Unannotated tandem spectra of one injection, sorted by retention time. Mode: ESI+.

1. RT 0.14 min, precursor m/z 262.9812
262.981:100%
221.126:3%
220.968:7%
204.939:2%
203.114:3%
203.074:6%
180.977:11%
162.000:3%
161.064:8%
143.054:11%
143.018:2%
139.040:4%
128.952:7%
119.036:2%
105.035:3%
104.993:62%
101.008:10%
82.999:3%

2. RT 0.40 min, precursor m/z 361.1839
279.039:2%
278.954:7%
278.899:91%
263.045:1%
262.924:18%
262.757:2%
260.927:4%
220.941:1%
218.941:3%
202.968:1%
138.938:4%
136.976:3%
136.939:8%
120.966:2%
114.893:100%
112.896:5%
98.919:9%
96.922:2%

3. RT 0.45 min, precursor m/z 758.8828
758.883:100%
676.887:7%
660.904:36%
594.875:20%
578.902:74%
562.929:33%
496.901:37%
480.925:75%
464.952:19%
414.899:14%
398.922:26%
382.947:8%
332.893:7%
316.920:72%
300.947:46%
234.916:19%
218.942:25%
136.940:17%

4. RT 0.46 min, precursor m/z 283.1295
283.130:100%
265.219:2%
265.114:5%
227.087:5%
212.124:1%
209.115:2%
205.131:3%
201.087:4%
179.069:1%
160.908:9%
127.045:1%
120.972:3%
119.049:31%
116.890:6%
114.961:6%
102.967:2%

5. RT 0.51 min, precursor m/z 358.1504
358.152:100%
343.200:2%
342.198:4%
342.190:5%
341.192:5%
341.091:45%
323.220:3%
323.168:2%
317.028:2%
309.214:2%
276.898:6%
276.098:3%
274.975:4%
256.963:17%
229.041:3%
176.875:2%
128.102:3%
112.897:6%

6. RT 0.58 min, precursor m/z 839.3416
839.334:13%
464.366:16%
463.363:13%
453.166:100%
425.134:31%
414.215:13%
88.112:2%

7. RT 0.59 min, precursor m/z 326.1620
326.164:100%
309.222:9%
309.169:1%
309.135:2%
252.091:5%
250.995:4%
249.124:1%
243.092:12%
242.105:7%
231.134:2%
207.138:1%
190.114:3%
174.992:1%
159.031:7%
158.045:2%
112.892:2%
98.986:2%
57.073:8%

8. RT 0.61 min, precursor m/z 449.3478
449.348:100%
376.260:10%
367.174:1%
302.184:1%
134.066:1%
74.098:23%

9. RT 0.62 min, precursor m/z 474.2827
474.278:100%
432.215:4%
416.207:1%
415.214:6%
414.207:27%
398.237:2%
376.931:3%
281.136:1%
119.087:3%
112.898:1%
99.093:1%
88.114:44%
88.077:1%
60.066:1%
59.063:10%

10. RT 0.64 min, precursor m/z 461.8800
445.236:27%
427.301:17%
417.217:100%
416.209:17%
386.181:8%
376.258:8%
341.024:23%
147.066:21%
137.084:5%
120.088:30%
119.086:73%

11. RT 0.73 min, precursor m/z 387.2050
331.130:100%
327.080:2%
275.067:11%
231.078:6%
227.046:3%
175.015:38%
121.064:1%
105.070:9%
83.051:1%

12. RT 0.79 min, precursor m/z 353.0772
353.079:100%
335.267:2%
335.205:2%
321.205:2%
321.172:1%
317.250:2%
311.078:1%
294.181:1%
293.249:1%
293.211:1%
293.179:4%
293.065:2%
251.105:2%
232.918:2%
223.132:2%
162.127:1%
149.059:1%
74.098:2%

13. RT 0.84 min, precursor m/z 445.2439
445.243:100%
428.321:1%
410.263:1%
363.158:1%
362.965:1%
341.027:2%
333.102:4%
318.923:1%
220.969:1%
202.963:1%
102.128:1%
59.086:1%
59.062:27%

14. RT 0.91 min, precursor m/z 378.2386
378.238:100%
355.211:2%
333.254:3%
295.170:7%
294.179:4%
277.153:2%
257.966:17%
256.960:12%
210.119:3%
193.097:3%
125.060:2%
109.042:1%
102.136:2%
102.124:2%
57.071:3%

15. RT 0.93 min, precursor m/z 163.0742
163.075:100%
107.051:2%
105.034:96%
102.970:1%
95.048:1%
77.040:51%
53.053:2%
53.042:6%
51.025:6%
50.018:2%

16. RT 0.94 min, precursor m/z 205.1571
205.157:17%
169.965:5%
163.113:5%
162.125:4%
149.096:9%
149.021:100%
135.080:47%
134.095:3%
121.072:3%
121.029:21%
107.085:4%
107.050:40%
103.972:2%
93.039:3%
91.058:4%
80.026:3%
77.041:6%
65.042:2%

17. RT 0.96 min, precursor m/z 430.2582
430.258:31%
333.301:1%
311.305:2%
311.294:4%
88.113:100%

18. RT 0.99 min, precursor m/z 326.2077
326.209:100%
309.235:5%
309.216:13%
309.208:9%
285.182:9%
280.136:9%
277.179:26%
250.995:6%
230.248:9%
209.116:9%
201.129:11%
191.147:5%
173.098:5%
167.116:3%
161.099:7%
144.058:7%
133.102:8%
88.110:6%

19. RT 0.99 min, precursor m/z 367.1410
367.143:100%
349.271:2%
349.180:4%
331.319:4%
284.974:1%
269.002:2%
268.194:1%
247.163:2%
245.111:3%
239.178:1%
227.115:2%
217.123:1%
149.059:5%
137.058:2%
121.028:1%
98.985:1%
89.117:6%
88.113:13%

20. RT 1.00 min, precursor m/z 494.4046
494.405:100%
492.717:1%
476.385:2%
476.316:3%
432.369:2%
402.358:1%
388.361:1%
388.338:4%
344.316:4%
336.127:1%
314.297:2%
300.289:4%
256.262:4%
212.228:2%
184.073:84%
125.002:4%
86.096:2%

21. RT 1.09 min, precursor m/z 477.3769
477.380:100%
419.206:7%
376.257:6%
336.273:4%
336.260:2%
102.129:41%
102.089:2%

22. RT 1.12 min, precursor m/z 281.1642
281.167:21%
263.235:3%
245.229:6%
207.091:13%
206.089:6%
205.085:5%
151.028:100%
150.026:79%
149.022:66%
123.034:5%
122.030:3%
121.029:7%
100.968:2%
95.084:2%
81.071:3%
79.054:2%
57.076:3%
57.071:3%

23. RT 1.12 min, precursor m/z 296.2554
296.255:100%
279.230:1%
279.184:4%
279.158:12%
278.239:1%
240.079:1%
238.147:1%
223.100:1%
205.085:8%
184.021:2%
166.010:3%
149.022:61%
121.029:4%
119.086:1%
91.053:1%
88.077:1%
57.072:1%

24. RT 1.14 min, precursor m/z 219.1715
219.175:68%
203.151:12%
189.128:7%
187.108:5%
177.044:7%
177.005:3%
163.110:4%
159.033:25%
158.995:14%
149.097:4%
135.080:10%
121.101:4%
116.986:5%
107.048:3%
98.976:100%
71.954:4%
56.972:4%
54.986:5%

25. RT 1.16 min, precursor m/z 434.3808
434.384:91%
417.333:5%
406.355:5%
240.268:25%
240.232:100%
212.236:9%
121.100:3%
88.118:2%
72.044:1%
59.062:1%
57.072:2%

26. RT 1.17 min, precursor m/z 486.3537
486.353:100%
451.344:7%
199.068:1%
88.112:77%

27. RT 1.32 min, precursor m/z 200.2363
200.235:17%
177.045:3%
159.033:8%
158.995:3%
158.012:3%
140.001:14%
116.987:3%
99.000:2%
98.975:100%
71.954:4%
56.967:3%
54.988:6%

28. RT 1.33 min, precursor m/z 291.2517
291.249:100%
273.289:31%
273.260:21%
273.184:31%
243.251:89%
190.063:35%
151.093:39%
147.078:8%
145.031:15%
144.931:15%
135.115:29%
133.032:11%
89.060:12%
88.078:30%

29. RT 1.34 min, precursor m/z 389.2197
389.219:100%
372.317:2%
372.281:2%
345.016:2%
298.168:7%
263.016:11%
223.064:7%
207.032:3%
196.101:3%
184.110:5%
147.064:5%
143.095:2%
136.932:7%
129.052:5%
59.062:4%

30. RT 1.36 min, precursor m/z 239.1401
239.139:64%
222.160:11%
221.222:14%
221.194:4%
221.185:11%
203.178:14%
163.075:100%
155.081:18%
137.092:3%
133.085:3%
105.033:32%
98.987:15%
98.975:10%
95.085:2%
84.083:7%
83.084:7%
67.054:4%
59.052:19%

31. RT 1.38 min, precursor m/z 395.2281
395.229:100%
378.326:4%
378.266:4%
377.303:1%
367.315:1%
335.259:2%
313.153:1%
312.983:1%
295.193:1%
291.189:1%
283.105:2%
275.186:1%
274.902:1%
255.069:1%
196.122:1%
195.126:1%
133.085:1%
124.937:3%

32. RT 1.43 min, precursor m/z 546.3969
546.398:100%
529.373:48%
528.336:2%
487.213:2%
485.201:3%
426.157:3%
403.233:9%
335.258:2%
317.249:2%
291.232:9%
273.220:2%
247.207:6%
209.117:3%
184.072:16%
177.115:2%
165.091:3%
133.085:5%
124.998:2%

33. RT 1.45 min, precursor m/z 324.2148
279.158:69%
205.085:81%
177.162:11%
149.021:100%
92.026:8%
69.073:10%
57.074:21%

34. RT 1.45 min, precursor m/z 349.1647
349.167:100%
331.948:9%
331.260:6%
331.237:16%
326.203:2%
303.184:6%
296.933:2%
289.155:20%
286.893:18%
285.172:48%
267.164:69%
149.062:1%
149.022:2%
69.072:4%

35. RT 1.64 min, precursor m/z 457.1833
457.184:100%
439.328:2%
439.286:3%
421.261:1%
415.169:3%
413.216:3%
397.294:2%
397.219:1%
375.186:9%
337.260:3%
337.221:4%
328.290:1%
316.289:1%
299.194:29%
295.211:3%
277.199:7%
104.993:2%
59.063:2%

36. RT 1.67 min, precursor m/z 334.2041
334.203:5%
317.207:1%
311.188:34%
310.197:1%
293.178:100%
242.273:2%
219.173:8%
203.148:2%
92.058:3%
91.055:1%
71.954:2%
58.069:2%

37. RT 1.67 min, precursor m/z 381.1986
381.195:41%
299.194:100%
279.168:6%
263.196:3%
260.957:4%
121.103:1%
104.992:2%
57.074:2%

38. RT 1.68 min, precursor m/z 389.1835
389.185:100%
372.316:6%
371.296:2%
263.022:3%
220.972:3%
167.032:3%
149.023:6%
129.055:7%
111.042:3%

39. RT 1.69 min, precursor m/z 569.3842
569.383:100%
552.440:1%
510.267:18%
509.263:1%
509.231:1%
487.219:1%
386.271:2%
385.266:1%
364.295:3%
146.982:2%

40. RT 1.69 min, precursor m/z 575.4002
575.401:100%
558.302:4%
299.194:57%
297.243:5%
280.162:10%
279.157:7%
206.090:8%
205.085:3%
185.072:1%
184.072:2%
149.022:6%
119.084:1%

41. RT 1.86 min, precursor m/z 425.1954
425.197:100%
408.336:23%
408.256:7%
407.370:2%
407.324:6%
384.225:2%
383.190:3%
365.195:5%
322.925:2%
309.173:3%
305.216:4%
291.166:5%
240.156:2%
239.140:3%
150.030:2%
149.023:3%
133.084:4%
89.059:3%

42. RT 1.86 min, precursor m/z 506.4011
506.403:100%
489.220:3%
488.300:6%
478.400:2%
465.336:1%
365.304:24%
363.293:3%
315.280:2%
268.298:1%
268.263:82%
240.270:1%
161.130:1%
133.089:1%
88.112:1%
83.086:1%

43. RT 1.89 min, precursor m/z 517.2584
517.257:100%
515.608:2%
475.211:4%
458.292:18%
457.282:2%
457.202:8%
411.173:2%
397.195:7%
397.161:5%
383.182:6%
334.295:2%
328.290:4%
307.115:2%
243.100:2%
133.063:6%
119.085:53%
119.048:3%
105.070:6%

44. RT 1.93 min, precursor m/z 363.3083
363.303:100%
340.219:4%
321.223:11%
303.215:20%
280.955:2%
251.048:85%
242.981:6%
195.120:8%
153.069:7%
152.063:9%
149.025:14%
89.060:5%
57.074:1%

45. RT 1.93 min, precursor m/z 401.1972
401.196:100%
384.321:2%
383.333:3%
365.320:1%
360.215:3%
359.188:2%
343.195:2%
341.184:7%
341.096:9%
319.231:2%
319.196:16%
123.112:1%

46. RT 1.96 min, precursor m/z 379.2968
379.293:27%
362.218:3%
337.205:24%
322.023:1%
319.258:1%
319.193:100%
301.186:2%
258.970:2%
250.084:4%
239.141:5%
214.972:1%
214.955:2%
98.984:21%

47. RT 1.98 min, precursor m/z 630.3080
630.300:100%
571.297:2%
570.292:3%
548.325:2%
548.308:13%
548.189:2%
545.207:4%
532.335:6%
527.203:39%
514.250:3%
489.240:3%
473.261:7%
447.302:4%
262.081:9%
256.946:1%
203.006:6%
185.077:1%
104.106:1%

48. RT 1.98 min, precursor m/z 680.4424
680.439:100%
665.206:5%
650.250:12%
622.401:5%
621.176:5%
620.292:12%
620.257:3%
591.177:13%
548.313:24%
540.820:44%
540.317:89%
532.330:7%
473.262:7%
445.203:6%
302.305:3%
262.080:10%
184.072:16%
104.107:15%

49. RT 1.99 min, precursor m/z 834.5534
834.556:100%
817.324:1%
731.447:1%
554.317:4%
532.334:65%
473.261:17%
451.218:13%
262.077:1%
104.107:3%

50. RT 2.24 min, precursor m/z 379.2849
361.284:15%
319.189:92%
297.199:100%
296.198:9%
287.236:28%
269.226:61%
259.239:9%
250.081:45%
245.229:10%
232.073:20%
229.194:8%
214.956:8%
204.079:42%
203.182:8%
135.121:8%
133.102:12%
98.983:12%
57.071:8%

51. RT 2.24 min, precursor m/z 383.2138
383.214:64%
365.315:2%
365.286:2%
364.894:3%
351.289:11%
323.253:15%
301.211:100%
301.162:3%
301.139:42%
282.281:2%
179.065:1%
104.994:7%

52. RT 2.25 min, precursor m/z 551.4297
551.433:77%
493.335:2%
491.289:5%
469.329:4%
379.170:2%
343.216:8%
331.212:15%
313.206:52%
295.193:100%
184.073:1%
144.055:6%

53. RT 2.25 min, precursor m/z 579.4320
579.431:100%
519.175:1%
438.329:2%
301.210:76%
301.140:36%
300.247:2%

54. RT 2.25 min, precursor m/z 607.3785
607.381:100%
461.337:5%
351.231:12%
351.216:3%
345.204:2%

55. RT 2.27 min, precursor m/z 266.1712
266.172:100%
249.186:2%
248.168:3%
224.095:2%
206.087:8%
150.026:35%
149.023:22%
122.039:3%
121.029:5%
81.070:3%

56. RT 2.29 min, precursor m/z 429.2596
429.261:100%
385.203:5%
369.212:4%
347.219:3%
328.086:2%
310.279:4%
309.282:6%
149.023:4%
85.030:1%

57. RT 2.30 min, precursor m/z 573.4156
573.415:100%
555.392:5%
555.280:1%
513.191:7%
471.196:13%
453.183:37%
256.966:3%
122.073:3%

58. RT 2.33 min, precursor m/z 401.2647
401.263:91%
383.316:10%
360.184:100%
352.301:2%
341.094:11%
313.327:2%
109.101:2%
88.113:4%
59.065:2%

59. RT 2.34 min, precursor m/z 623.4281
623.430:100%
563.330:2%
563.130:3%
363.220:6%
345.210:30%
297.289:1%
279.057:1%
261.042:1%
235.064:2%

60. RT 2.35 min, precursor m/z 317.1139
317.115:100%
300.262:2%
299.313:27%
299.184:6%
268.236:6%
261.180:6%
256.965:48%
124.121:3%
96.088:7%
95.085:4%
57.071:3%

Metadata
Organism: Homo sapiens
Strain: Huh7 Lok cell line
Treatment: oleic acid
Method: QTOF positive mode
Dose: 200 uM
Medium: delipidated serum DMEM
Time: 24 h
Material: cells
Genotype: empty vector
Project: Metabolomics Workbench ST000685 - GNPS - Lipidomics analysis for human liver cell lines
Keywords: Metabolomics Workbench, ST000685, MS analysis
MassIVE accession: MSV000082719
